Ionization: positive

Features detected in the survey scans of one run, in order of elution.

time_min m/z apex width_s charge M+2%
2.00 100.513 6.9e0 3 - -
2.00 182.085 6.4e0 4 - -
2.00 107.077 6.1e0 5 - -
2.02 139.972 7.1e0 5 - -
2.02 111.993 6.1e0 6 - -
2.04 153.072 9.1e0 4 - -
2.05 185.958 1.1e1 5 - -
2.05 115.969 7.1e0 5 - -
2.07 201.009 8.7e0 3 - -
2.07 193.939 6.1e0 6 - -
2.08 169.988 6.1e0 3 - -
2.09 241.163 1.3e1 4 - -
2.09 185.951 1.0e1 4 - -
2.10 261.054 6.1e0 4 - -
2.11 142.963 8.2e0 3 - -
2.11 121.124 4.4e0 4 - -
2.15 142.970 8.1e0 4 - -
2.15 110.020 8.1e0 9 - -
2.15 160.987 6.7e0 2 - -
2.17 130.975 3.0e1 8 - -
2.17 241.162 7.1e0 5 - -
2.18 229.164 4.3e1 5 - -
2.18 112.961 6.1e0 5 - -
2.19 261.155 4.1e1 3 - -
2.20 130.972 3.0e1 17 - -
2.20 120.079 6.1e0 5 - -
2.24 107.075 5.5e0 6 - -
2.25 128.958 3.1e1 10 - -
2.25 159.983 4.5e0 6 - -
2.27 306.053 1.8e1 3 - -
2.27 151.099 1.0e1 2 - -
2.27 114.979 1.0e1 4 - -
2.27 186.960 1.9e1 4 - -
2.27 120.088 5.1e0 3 - -
2.28 111.024 2.2e1 12 - -
2.28 323.079 9.1e0 3 - -
2.31 157.017 6.1e0 3 - -
2.32 186.968 1.8e1 5 - -
2.33 203.050 5.1e0 5 - -
2.34 102.954 5.1e0 3 - -
2.35 283.137 2.6e1 2 - -
2.36 128.959 3.3e1 6 - -
2.37 156.973 9.1e0 4 - -
2.37 182.999 8.7e0 6 - -
2.38 114.979 9.1e0 5 - -
2.39 193.934 5.1e0 3 - -
2.41 143.970 9.1e0 14 - -
2.41 110.023 8.1e0 4 - -
2.42 201.012 1.3e1 5 - -
2.43 186.958 1.6e1 6 - -
2.43 169.977 1.0e1 3 - -
2.43 139.965 8.1e0 4 - -
2.44 149.957 6.1e0 6 - -
2.45 202.952 5.1e0 5 - -
2.45 138.980 4.1e0 5 - -
2.47 100.515 8.7e0 5 - -
2.47 115.964 7.1e0 4 - -
2.47 348.189 4.1e0 5 - -
2.48 155.007 2.8e1 18 - -
2.48 130.972 2.6e1 8 - -
2.48 432.249 8.1e0 3 - -
2.49 172.005 5.1e0 6 - -
2.49 258.903 6.1e0 4 - -
2.50 139.031 5.1e0 4 - -
2.51 185.995 1.5e1 3 - -
2.53 145.941 1.2e1 5 - -
2.55 103.060 2.1e1 4 - -
2.55 745.388 7.1e0 5 - -
2.56 149.065 3.0e1 5 - -
2.58 158.007 1.2e1 3 - -
2.58 140.965 5.1e0 5 - -
2.59 186.961 1.9e1 7 - -
2.60 434.166 2.7e1 3 - -
2.60 185.993 1.4e1 4 - -
2.60 201.010 1.1e1 6 - -
2.60 112.957 5.1e0 6 - -
2.62 186.968 2.0e1 5 - -
2.64 120.084 1.8e1 4 - -
2.64 121.130 5.1e0 2 - -
2.65 102.094 2.2e1 19 - -
2.66 203.144 2.7e1 2 - -
2.66 114.977 9.1e0 6 - -
2.67 111.026 1.5e1 4 - -
2.67 171.068 7.1e0 3 - -
2.68 282.157 1.0e1 2 - -
2.68 165.057 9.1e0 4 - -
2.71 145.939 7.3e0 4 - -
2.71 308.097 3.7e1 4 - -
2.72 156.981 8.1e0 2 - -
2.72 159.966 7.1e0 3 - -
2.73 201.132 7.1e0 4 - -
2.73 116.077 6.2e0 4 - -
2.73 100.508 6.1e0 5 - -
2.73 139.023 6.1e0 5 - -
2.73 258.883 5.1e0 6 - -
2.74 128.958 3.5e1 22 - -
2.74 111.023 1.9e1 13 - -
2.74 110.024 6.2e0 5 - -
2.75 130.970 2.8e1 5 - -
2.75 158.092 7.1e0 6 - -
2.76 130.973 3.5e1 20 - -
2.77 243.134 1.0e1 5 - -
2.78 155.011 3.8e1 5 - -
2.78 120.088 7.1e0 6 - -
2.80 158.081 9.8e0 2 - -
2.80 143.963 9.1e0 6 - -
2.81 100.513 9.1e0 6 - -
2.81 143.960 8.1e0 7 - -
2.81 139.962 6.1e0 5 - -
2.82 186.966 2.0e1 3 - -
2.82 201.013 1.6e1 4 - -
2.83 149.963 5.1e0 5 - -
2.84 115.972 1.1e1 8 - -
2.84 112.021 9.3e0 8 - -
2.85 159.038 1.3e1 4 - -
2.86 132.105 6.1e0 4 - -
2.86 369.998 5.1e0 2 - -
2.87 155.007 3.6e1 13 - -
2.87 135.962 5.1e0 3 - -
2.89 111.982 1.2e1 3 - -
2.89 102.012 5.1e0 5 - -
2.91 186.963 2.0e1 7 - -
2.93 135.107 1.8e1 4 - -
2.93 111.025 2.0e1 8 - -
2.95 121.120 5.9e0 4 - -
2.97 130.972 3.4e1 3 - -
3.01 158.008 1.0e1 3 - -
3.02 245.001 5.4e0 5 - -
3.04 145.935 8.1e0 5 - -
3.06 128.959 3.8e1 9 - -
3.08 102.093 2.5e1 5 - -
3.08 116.080 6.1e0 4 - -
3.08 156.991 5.1e0 3 - -
3.09 110.022 1.1e1 6 - -
3.09 117.938 5.1e0 4 - -
3.10 100.513 8.1e0 5 - -
3.10 129.964 6.1e0 5 - -
3.10 234.030 5.1e0 2 - -
3.11 157.995 9.1e0 5 - -
3.13 229.163 2.7e1 6 - -
3.14 111.023 2.1e1 4 - -
3.14 182.988 1.2e1 6 - -
3.15 130.974 3.2e1 5 - -
3.15 185.996 1.4e1 4 - -
3.15 131.972 5.1e0 4 - -
3.17 115.968 1.0e1 3 - -
3.20 146.066 2.8e1 4 - -
3.20 111.020 2.6e1 3 - -
3.20 130.071 1.3e1 3 - -
3.21 100.514 8.1e0 5 - -
3.23 140.054 1.9e1 3 - -
3.25 111.985 1.1e1 7 - -
3.26 102.095 2.3e1 11 - -
3.27 159.968 6.1e0 5 - -
3.27 117.963 5.2e0 4 - -
3.29 111.025 2.6e1 8 - -
3.29 112.965 8.1e0 8 - -
3.30 359.242 3.9e1 3 - -
3.30 338.085 8.5e0 4 - -
3.30 158.011 7.5e0 5 - -
3.30 111.525 4.2e0 7 - -
3.31 142.965 6.1e0 4 - -
3.31 166.087 5.1e0 4 - -
3.31 112.017 1.1e1 4 - -
3.34 184.983 7.1e0 3 - -
3.36 112.020 1.1e1 5 - -
3.37 130.972 3.6e1 6 - -
3.37 185.983 1.7e1 4 - -
3.37 143.964 1.1e1 3 - -
3.37 115.969 1.3e1 4 - -
3.37 236.941 5.1e0 5 - -
3.37 145.928 4.4e0 4 - -
3.39 111.985 1.4e1 9 - -
3.39 114.976 1.2e1 6 - -
3.39 158.002 9.5e0 4 - -
3.40 156.966 5.9e0 9 - -
3.42 100.512 1.0e1 3 - -
3.42 143.961 5.1e0 7 - -
3.43 102.094 2.5e1 19 - -
3.45 787.238 2.1e1 4 - -
3.45 139.967 8.1e0 4 - -
3.48 155.005 3.0e1 7 - -
3.48 169.989 9.1e0 4 - -
3.48 100.510 8.1e0 6 - -
3.49 583.160 9.1e0 4 - -
3.50 139.962 7.1e0 5 - -
3.52 130.974 3.7e1 12 - -
3.52 145.934 1.1e1 8 - -
3.53 112.021 1.5e1 5 - -
3.53 115.968 9.6e0 4 - -
3.53 143.966 6.1e0 4 - -
3.55 151.045 5.1e0 4 - -
3.57 128.960 4.1e1 5 - -
3.59 585.347 7.1e0 3 - -
3.59 585.976 5.1e0 4 - -
3.59 273.045 4.1e0 4 - -
3.60 563.152 3.9e1 4 - -
3.61 1162.328 1.6e1 2 - -
3.61 437.179 1.3e1 10 - -
3.61 142.968 1.2e1 6 - -
